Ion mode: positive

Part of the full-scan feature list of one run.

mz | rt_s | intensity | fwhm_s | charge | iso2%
288.275 | 566 | 3.6e1 | 3 | 1 | -
130.015 | 566 | 1.7e1 | 4 | - | -
130.971 | 566 | 4.2e1 | 4 | - | -
100.513 | 567 | 2.1e1 | 29 | - | -
130.011 | 569 | 1.9e1 | 9 | - | -
316.273 | 571 | 3.4e1 | 3 | - | -
158.003 | 571 | 3.4e1 | 20 | - | -
186.953 | 572 | 3.4e1 | 5 | - | -
130.969 | 573 | 4.9e1 | 37 | - | -
111.988 | 573 | 2.0e1 | 7 | - | -
111.523 | 574 | 1.9e1 | 35 | - | -
275.191 | 575 | 3.0e1 | 5 | - | -
128.956 | 578 | 4.5e1 | 27 | - | -
102.017 | 578 | 1.7e1 | 8 | - | -
323.126 | 579 | 1.6e1 | 4 | - | -
186.957 | 579 | 4.1e1 | 3 | - | -
113.967 | 580 | 4.9e1 | 14 | - | -
194.113 | 580 | 3.0e1 | 3 | - | -
158.005 | 580 | 3.3e1 | 8 | - | -
115.972 | 581 | 2.3e1 | 8 | - | -
186.962 | 584 | 4.2e1 | 5 | - | -
100.514 | 584 | 1.6e1 | 5 | - | -
947.402 | 585 | 2.1e1 | 4 | - | -
943.610 | 585 | 2.0e1 | 4 | - | -
952.823 | 586 | 1.5e1 | 4 | - | -
953.809 | 586 | 2.3e1 | 2 | - | -
1179.258 | 587 | 4.8e1 | 5 | - | -
1191.265 | 587 | 3.6e1 | 7 | - | -
1178.791 | 587 | 1.5e1 | 4 | - | -
1179.283 | 587 | 5.3e1 | 9 | - | -
1179.015 | 588 | 5.1e1 | 5 | - | -
953.221 | 588 | 4.7e1 | 4 | 1 | -
130.013 | 588 | 2.0e1 | 14 | - | -
953.426 | 588 | 4.4e1 | 6 | - | -
1191.013 | 588 | 3.4e1 | 7 | 2 | -
953.617 | 588 | 2.8e1 | 3 | - | -
946.814 | 588 | 2.6e1 | 4 | - | -
139.990 | 588 | 2.4e1 | 22 | - | -
1179.532 | 589 | 5.1e1 | 8 | - | -
953.410 | 589 | 3.2e1 | 7 | - | -
953.006 | 589 | 2.8e1 | 4 | - | -
943.814 | 589 | 4.2e1 | 8 | - | -
1191.770 | 589 | 2.7e1 | 6 | - | -
111.525 | 589 | 1.7e1 | 18 | - | -
115.969 | 589 | 1.7e1 | 5 | - | -
1178.767 | 590 | 1.7e1 | 4 | - | -
184.078 | 593 | 2.0e1 | 3 | - | -
184.979 | 596 | 2.0e1 | 4 | - | -
111.986 | 596 | 1.9e1 | 9 | - | -
100.513 | 597 | 2.3e1 | 20 | - | -
523.232 | 598 | 1.6e1 | 6 | - | -
158.005 | 599 | 2.9e1 | 12 | - | -
100.510 | 599 | 1.7e1 | 4 | - | -
113.968 | 600 | 4.7e1 | 23 | - | -
158.962 | 601 | 8.6e1 | 73 | - | -
143.966 | 603 | 1.8e1 | 5 | - | -
461.245 | 604 | 2.8e1 | 2 | - | -
446.225 | 606 | 5.9e1 | 7 | - | -
186.958 | 606 | 3.4e1 | 4 | - | -
154.989 | 606 | 1.8e1 | 6 | - | -
318.288 | 607 | 5.6e1 | 8 | - | -
158.000 | 607 | 3.1e1 | 7 | - | -
110.022 | 608 | 2.7e1 | 19 | - | -
154.985 | 609 | 1.9e1 | 4 | - | -
111.987 | 609 | 1.7e1 | 6 | - | -
128.956 | 610 | 2.9e1 | 2 | - | -
130.968 | 611 | 4.2e1 | 10 | - | -
130.011 | 611 | 2.1e1 | 15 | - | -
191.175 | 611 | 1.8e1 | 4 | - | -
346.277 | 611 | 4.6e1 | 7 | - | -
337.222 | 612 | 7.5e1 | 12 | - | -
158.006 | 612 | 2.8e1 | 4 | - | -
135.119 | 612 | 1.7e1 | 3 | - | -
141.963 | 613 | 4.3e1 | 18 | - | -
115.969 | 613 | 2.3e1 | 17 | - | -
1032.430 | 613 | 2.2e1 | 6 | - | -
277.211 | 614 | 1.5e1 | 6 | - | -
113.971 | 614 | 4.4e1 | 10 | - | -
128.954 | 615 | 3.2e1 | 13 | - | -
191.171 | 616 | 2.0e1 | 5 | - | -
1032.447 | 616 | 1.9e1 | 5 | - | -
184.981 | 616 | 1.7e1 | 12 | - | -
368.630 | 617 | 2.4e1 | 3 | - | -
358.133 | 617 | 1.6e1 | 4 | - | -
360.293 | 618 | 7.4e1 | 6 | - | -
346.281 | 618 | 6.4e1 | 5 | - | -
111.986 | 618 | 1.6e1 | 10 | - | -
615.262 | 619 | 3.2e1 | 5 | - | -
157.999 | 619 | 2.7e1 | 5 | - | -
571.194 | 620 | 5.1e1 | 4 | - | -
569.203 | 620 | 4.4e1 | 6 | - | -
575.216 | 620 | 2.5e1 | 5 | - | -
708.356 | 621 | 9.1e1 | 5 | - | -
706.774 | 621 | 9.0e1 | 4 | - | -
1043.420 | 621 | 8.5e1 | 3 | 2 | -
722.371 | 621 | 8.4e1 | 3 | - | -
368.126 | 621 | 7.6e1 | 8 | 2 | -
243.206 | 621 | 6.7e1 | 5 | - | -
1042.415 | 621 | 5.6e1 | 3 | - | -
1042.933 | 621 | 4.8e1 | 4 | - | -
1407.531 | 621 | 3.8e1 | 3 | - | -
593.203 | 621 | 3.7e1 | 3 | - | -
516.279 | 621 | 3.3e1 | 3 | - | -
1382.084 | 621 | 2.8e1 | 3 | - | -
703.769 | 621 | 2.7e1 | 4 | - | -
616.272 | 621 | 1.5e1 | 5 | - | -
1370.638 | 621 | 6.4e1 | 3 | - | -
673.256 | 621 | 5.6e1 | 6 | - | -
715.272 | 621 | 4.3e1 | 6 | - | -
615.252 | 621 | 3.9e1 | 6 | - | -
1353.628 | 621 | 3.5e1 | 4 | - | -
633.234 | 621 | 3.5e1 | 5 | - | -
723.365 | 621 | 3.4e1 | 4 | - | -
1380.559 | 621 | 1.9e1 | 3 | - | -
779.225 | 622 | 2.4e1 | 4 | - | -
158.004 | 623 | 2.8e1 | 21 | - | -
139.992 | 624 | 2.2e1 | 8 | - | -
186.959 | 625 | 3.1e1 | 9 | - | -
130.969 | 626 | 2.8e1 | 13 | - | -
450.196 | 628 | 2.5e1 | 4 | - | -
432.181 | 628 | 1.9e1 | 4 | - | -
128.953 | 628 | 3.3e1 | 5 | - | -
336.239 | 628 | 2.3e1 | 6 | - | -
111.524 | 628 | 2.0e1 | 37 | - | -
1032.457 | 629 | 1.6e1 | 4 | - | -
240.091 | 629 | 2.0e1 | 5 | - | -
181.119 | 629 | 1.6e1 | 5 | - | -
139.991 | 630 | 2.2e1 | 8 | - | -
540.266 | 630 | 7.3e1 | 7 | - | -
1035.559 | 630 | 1.9e1 | 2 | - | -
617.194 | 631 | 3.6e1 | 4 | - | -
186.955 | 631 | 3.1e1 | 8 | - | -
286.612 | 631 | 2.8e1 | 3 | - | -
519.718 | 631 | 2.3e1 | 4 | - | -
412.179 | 631 | 4.5e1 | 5 | - | -
141.965 | 632 | 3.7e1 | 4 | - | -
130.968 | 632 | 2.9e1 | 3 | - | -
480.267 | 633 | 1.6e1 | 3 | - | -
130.971 | 633 | 3.1e1 | 7 | - | -
286.112 | 634 | 2.2e1 | 7 | - | -
143.961 | 634 | 1.7e1 | 8 | - | -
128.957 | 636 | 2.5e1 | 8 | - | -
262.209 | 636 | 3.8e1 | 4 | - | -
659.315 | 637 | 9.1e1 | 6 | - | -
336.241 | 637 | 7.2e1 | 5 | - | -
673.253 | 637 | 5.8e1 | 5 | - | -
1043.912 | 637 | 4.9e1 | 3 | - | -
293.198 | 637 | 3.8e1 | 5 | - | -
516.283 | 637 | 2.8e1 | 6 | - | -
571.192 | 637 | 2.8e1 | 6 | - | -
728.240 | 637 | 2.5e1 | 5 | - | -
1372.643 | 637 | 2.0e1 | 3 | - | -
365.629 | 637 | 1.5e1 | 4 | - | -
704.273 | 637 | 9.1e1 | 3 | 2 | -
368.127 | 637 | 5.4e1 | 6 | - | -
707.264 | 637 | 4.4e1 | 7 | - | -
733.227 | 637 | 4.1e1 | 7 | - | -
1042.423 | 637 | 3.2e1 | 4 | - | -
678.316 | 637 | 3.0e1 | 3 | - | -
1271.528 | 637 | 2.9e1 | 4 | - | -
286.106 | 637 | 2.2e1 | 4 | - | -
578.245 | 638 | 2.2e1 | 5 | - | -
649.156 | 638 | 2.2e1 | 3 | - | -
337.258 | 638 | 1.9e1 | 5 | - | -
115.967 | 639 | 2.0e1 | 2 | - | -
617.221 | 639 | 4.3e1 | 9 | - | -
468.278 | 640 | 5.6e1 | 7 | 1 | -
110.022 | 640 | 3.2e1 | 19 | - | -
100.513 | 640 | 3.0e1 | 28 | - | -
143.966 | 641 | 1.5e1 | 5 | - | -
520.294 | 642 | 8.3e1 | 3 | - | -
128.954 | 642 | 3.1e1 | 27 | - | -
115.971 | 642 | 2.1e1 | 2 | - | -
139.990 | 643 | 3.6e1 | 16 | - | -
184.984 | 643 | 2.1e1 | 5 | - | -
141.960 | 643 | 3.9e1 | 13 | - | -
186.960 | 644 | 3.3e1 | 6 | - | -
492.243 | 644 | 7.7e1 | 6 | 1 | -
412.182 | 645 | 3.4e1 | 3 | - | -
617.195 | 645 | 2.0e1 | 6 | - | -
111.984 | 645 | 1.7e1 | 7 | - | -
130.968 | 647 | 2.7e1 | 14 | - | -
130.010 | 647 | 1.7e1 | 7 | - | -
182.977 | 648 | 1.8e1 | 6 | - | -
158.002 | 649 | 2.7e1 | 7 | - | -
100.511 | 649 | 2.6e1 | 6 | - | -
111.523 | 649 | 2.5e1 | 13 | - | -
241.874 | 649 | 1.7e1 | 9 | - | -
143.960 | 649 | 1.8e1 | 9 | - | -
154.987 | 650 | 1.8e1 | 5 | - | -
186.958 | 650 | 3.7e1 | 4 | - | -
113.969 | 651 | 5.0e1 | 41 | - | -
154.994 | 654 | 1.8e1 | 7 | - | -
184.980 | 654 | 1.9e1 | 5 | - | -
100.515 | 655 | 2.7e1 | 6 | - | -
139.990 | 658 | 3.1e1 | 11 | - | -
115.968 | 659 | 2.2e1 | 22 | - | -
348.124 | 659 | 5.5e1 | 4 | - | -
775.366 | 659 | 1.8e1 | 10 | - | -
553.386 | 660 | 7.1e1 | 3 | - | -
351.125 | 660 | 6.5e1 | 6 | 1 | -
317.195 | 660 | 2.8e1 | 4 | - | -
330.114 | 660 | 2.5e1 | 4 | - | -
347.158 | 660 | 1.8e1 | 4 | - | -
372.127 | 660 | 1.5e1 | 4 | - | -
333.126 | 660 | 4.8e1 | 5 | - | -
241.877 | 660 | 1.5e1 | 9 | - | -
494.295 | 662 | 1.9e1 | 8 | - | -
111.986 | 663 | 1.7e1 | 5 | - | -
661.332 | 663 | 1.5e1 | 5 | - | -
130.012 | 664 | 1.9e1 | 7 | - | -
113.968 | 665 | 3.7e1 | 6 | - | -
775.372 | 665 | 1.6e1 | 4 | - | -
143.966 | 665 | 2.0e1 | 4 | - | -
562.138 | 666 | 2.2e1 | 5 | - | -
696.374 | 667 | 4.1e1 | 3 | - | -
130.970 | 667 | 2.6e1 | 19 | - | -
263.224 | 667 | 2.3e1 | 4 | - | -
559.137 | 668 | 8.5e1 | 7 | - | -
558.123 | 668 | 8.2e1 | 4 | - | -
992.395 | 668 | 2.8e1 | 4 | - | -
469.095 | 668 | 2.8e1 | 3 | - | -
128.950 | 668 | 2.1e1 | 4 | - | -
1031.406 | 668 | 6.6e1 | 5 | - | -
470.214 | 668 | 5.8e1 | 5 | - | -
259.194 | 668 | 5.0e1 | 3 | - | -
991.427 | 668 | 4.1e1 | 5 | - | -
1064.330 | 668 | 2.7e1 | 4 | - | -
247.054 | 668 | 2.5e1 | 5 | - | -
1067.340 | 668 | 2.5e1 | 4 | - | -
733.124 | 668 | 2.4e1 | 6 | - | -
211.035 | 668 | 1.6e1 | 4 | - | -
561.134 | 669 | 7.3e1 | 8 | - | -
335.239 | 669 | 6.7e1 | 5 | 1 | -
1031.391 | 669 | 5.8e1 | 5 | - | -
563.141 | 669 | 2.9e1 | 4 | - | -
307.177 | 669 | 2.8e1 | 4 | - | -
140.997 | 669 | 1.8e1 | 4 | - | -
128.956 | 670 | 3.0e1 | 3 | - | -
113.968 | 671 | 3.9e1 | 27 | - | -
111.522 | 672 | 2.5e1 | 10 | - | -
186.957 | 672 | 2.4e1 | 4 | - | -
291.184 | 673 | 3.2e1 | 3 | - | -
494.288 | 673 | 2.9e1 | 5 | - | -
534.181 | 674 | 4.5e1 | 5 | - | -
392.155 | 674 | 3.3e1 | 3 | - | -
410.168 | 674 | 3.1e1 | 4 | - | -
955.496 | 674 | 9.2e1 | 3 | 1 | -
500.242 | 674 | 7.2e1 | 5 | 1 | -
998.534 | 674 | 4.4e1 | 5 | - | -
577.171 | 674 | 2.5e1 | 4 | - | -
1352.601 | 674 | 2.4e1 | 7 | - | -
413.199 | 674 | 1.9e1 | 4 | - | -
184.985 | 675 | 2.3e1 | 8 | - | -
128.953 | 675 | 2.3e1 | 7 | - | -
1014.700 | 675 | 2.1e1 | 7 | - | -
1352.255 | 675 | 2.0e1 | 7 | - | -
1352.935 | 676 | 2.3e1 | 4 | - | -
634.161 | 676 | 5.0e1 | 3 | - | -
287.116 | 676 | 1.7e1 | 5 | - | -
523.129 | 677 | 2.9e1 | 4 | - | -
240.092 | 677 | 5.0e1 | 6 | - | -
287.614 | 677 | 3.7e1 | 6 | 2 | -
288.616 | 677 | 3.5e1 | 3 | - | -
1152.433 | 677 | 2.8e1 | 5 | - | -
289.616 | 677 | 2.6e1 | 3 | - | -
1154.430 | 677 | 2.3e1 | 3 | - | -
547.758 | 677 | 2.1e1 | 3 | - | -
596.271 | 678 | 8.5e1 | 5 | - | -
115.968 | 678 | 2.2e1 | 12 | - | -
596.262 | 678 | 8.6e1 | 5 | - | -
243.204 | 679 | 2.0e1 | 3 | - | -
562.243 | 679 | 6.4e1 | 3 | - | -
617.198 | 679 | 2.1e1 | 3 | - | -
535.189 | 680 | 3.1e1 | 8 | - | -
440.245 | 681 | 3.1e1 | 7 | - | -
128.956 | 681 | 2.3e1 | 4 | - | -
100.513 | 681 | 3.2e1 | 36 | - | -
286.108 | 681 | 2.6e1 | 6 | - | -
498.272 | 682 | 6.4e1 | 4 | - | -
553.229 | 682 | 2.9e1 | 3 | - | -
338.267 | 682 | 2.6e1 | 7 | - | -
128.950 | 682 | 1.8e1 | 13 | - | -
515.285 | 682 | 4.4e1 | 4 | - | -
243.204 | 682 | 4.0e1 | 3 | - | -
543.235 | 682 | 3.7e1 | 5 | - | -
1037.510 | 682 | 3.7e1 | 4 | - | -
336.245 | 682 | 3.4e1 | 3 | - | -
571.207 | 682 | 3.3e1 | 4 | - | -
286.113 | 682 | 2.5e1 | 2 | - | -
499.266 | 682 | 1.7e1 | 5 | - | -
229.142 | 682 | 1.6e1 | 4 | - | -
1082.442 | 682 | 1.5e1 | 5 | - | -
544.230 | 683 | 5.5e1 | 6 | - | -
569.200 | 683 | 4.3e1 | 4 | - | -
366.357 | 683 | 1.8e1 | 4 | - | -
471.193 | 683 | 4.4e1 | 4 | - | -
338.262 | 683 | 3.0e1 | 3 | - | -
112.518 | 683 | 1.5e1 | 15 | - | -
355.263 | 684 | 4.9e1 | 5 | - | -
482.295 | 684 | 7.3e1 | 6 | - | -
701.309 | 684 | 7.1e1 | 3 | - | -
696.358 | 684 | 2.7e1 | 4 | - | -
482.286 | 685 | 8.5e1 | 4 | - | -
139.991 | 685 | 3.3e1 | 23 | - | -
1026.455 | 685 | 2.2e1 | 3 | - | -
143.960 | 685 | 2.1e1 | 3 | - | -
500.240 | 686 | 4.4e1 | 2 | - | -
334.230 | 687 | 6.4e1 | 6 | - | -
467.094 | 687 | 3.3e1 | 5 | - | -
501.254 | 688 | 2.0e1 | 5 | - | -
1065.343 | 688 | 4.3e1 | 5 | - | -
532.181 | 688 | 1.7e1 | 5 | - | -
275.191 | 689 | 4.3e1 | 4 | - | -
1066.327 | 689 | 3.0e1 | 3 | - | -
1036.378 | 689 | 2.9e1 | 5 | - | -
141.955 | 689 | 1.7e1 | 4 | - | -
259.196 | 689 | 7.5e1 | 5 | 1 | -
337.252 | 689 | 5.8e1 | 6 | - | -
528.209 | 689 | 5.2e1 | 5 | - | -
1033.412 | 689 | 4.2e1 | 4 | - | -
471.108 | 689 | 4.1e1 | 7 | - | -
229.039 | 689 | 4.0e1 | 4 | - | -
559.136 | 689 | 3.7e1 | 5 | - | -
530.214 | 689 | 3.6e1 | 8 | - | -
300.959 | 689 | 2.5e1 | 5 | - | -
282.083 | 689 | 2.5e1 | 8 | - | -
533.165 | 689 | 2.1e1 | 5 | - | -
128.954 | 689 | 2.1e1 | 4 | - | -
115.970 | 689 | 1.9e1 | 5 | - | -
259.193 | 690 | 6.2e1 | 9 | 1 | -
563.143 | 690 | 5.9e1 | 8 | - | -
1067.340 | 690 | 5.2e1 | 6 | - | -
986.462 | 690 | 4.9e1 | 4 | - | -
1024.500 | 690 | 4.6e1 | 2 | - | -
1069.340 | 690 | 3.7e1 | 4 | - | -
1004.429 | 690 | 2.0e1 | 4 | - | -
1040.385 | 690 | 2.0e1 | 2 | - | -
1013.450 | 690 | 9.0e1 | 4 | 1 | 18
955.497 | 690 | 7.5e1 | 4 | 1 | -
560.140 | 690 | 5.1e1 | 7 | - | -
997.520 | 690 | 4.7e1 | 3 | - | -
413.183 | 690 | 3.1e1 | 5 | - | -
1006.438 | 690 | 2.6e1 | 4 | - | -
531.201 | 690 | 2.5e1 | 4 | - | -
508.248 | 691 | 8.6e1 | 3 | - | -
490.218 | 691 | 4.1e1 | 6 | - | -
1026.495 | 692 | 5.5e1 | 6 | - | -
1027.527 | 692 | 2.7e1 | 4 | - | -
540.719 | 692 | 2.6e1 | 4 | - | -
602.176 | 692 | 1.6e1 | 5 | - | -
287.616 | 693 | 4.8e1 | 3 | - | -
288.617 | 693 | 3.7e1 | 3 | - | -
619.206 | 693 | 3.1e1 | 5 | - | -
240.095 | 693 | 2.2e1 | 3 | - | -
412.187 | 693 | 7.1e1 | 3 | - | -
548.257 | 693 | 4.2e1 | 3 | - | -
1041.575 | 693 | 2.2e1 | 3 | - | -
546.747 | 694 | 3.7e1 | 2 | - | -
540.218 | 694 | 2.1e1 | 4 | - | -
115.967 | 694 | 1.8e1 | 3 | - | -
601.214 | 695 | 3.2e1 | 6 | - | -
581.233 | 695 | 2.7e1 | 5 | - | -
186.956 | 695 | 2.2e1 | 4 | - | -
471.203 | 696 | 4.7e1 | 5 | - | -
635.151 | 696 | 4.6e1 | 7 | - | -
601.225 | 696 | 4.3e1 | 5 | - | -
637.160 | 696 | 2.6e1 | 8 | - | -
423.247 | 696 | 3.9e1 | 5 | - | -
309.197 | 696 | 3.1e1 | 8 | - | -
311.012 | 696 | 2.9e1 | 5 | - | -
632.145 | 696 | 2.9e1 | 4 | - | -
269.167 | 696 | 2.3e1 | 3 | - | -
515.293 | 697 | 7.4e1 | 5 | - | -
571.195 | 697 | 4.6e1 | 7 | 1 | -
487.203 | 697 | 2.3e1 | 4 | - | -
516.288 | 697 | 2.0e1 | 5 | - | -
542.240 | 697 | 7.9e1 | 3 | - | -
569.198 | 697 | 6.8e1 | 5 | - | -
511.212 | 697 | 6.7e1 | 6 | - | -
571.203 | 697 | 4.9e1 | 6 | 1 | -
286.109 | 697 | 3.7e1 | 3 | - | -
111.522 | 697 | 2.6e1 | 19 | - | -
505.196 | 697 | 1.9e1 | 2 | - | -
287.114 | 697 | 1.7e1 | 3 | - | -
568.191 | 698 | 8.9e1 | 2 | - | -
243.205 | 698 | 7.5e1 | 3 | - | -
544.739 | 698 | 4.6e1 | 4 | - | -
800.359 | 698 | 4.3e1 | 3 | 2 | -
141.960 | 698 | 2.8e1 | 8 | - | -
269.162 | 698 | 2.6e1 | 4 | - | -
801.859 | 698 | 2.2e1 | 3 | - | -
583.226 | 698 | 2.0e1 | 2 | - | -
1167.422 | 698 | 1.9e1 | 3 | - | -
545.225 | 698 | 3.2e1 | 5 | - | -
583.376 | 698 | 2.1e1 | 7 | - | -
584.225 | 698 | 1.6e1 | 4 | - | -
130.970 | 699 | 2.0e1 | 12 | - | -
158.962 | 701 | 5.1e1 | 36 | - | -
620.232 | 701 | 3.5e1 | 3 | - | -
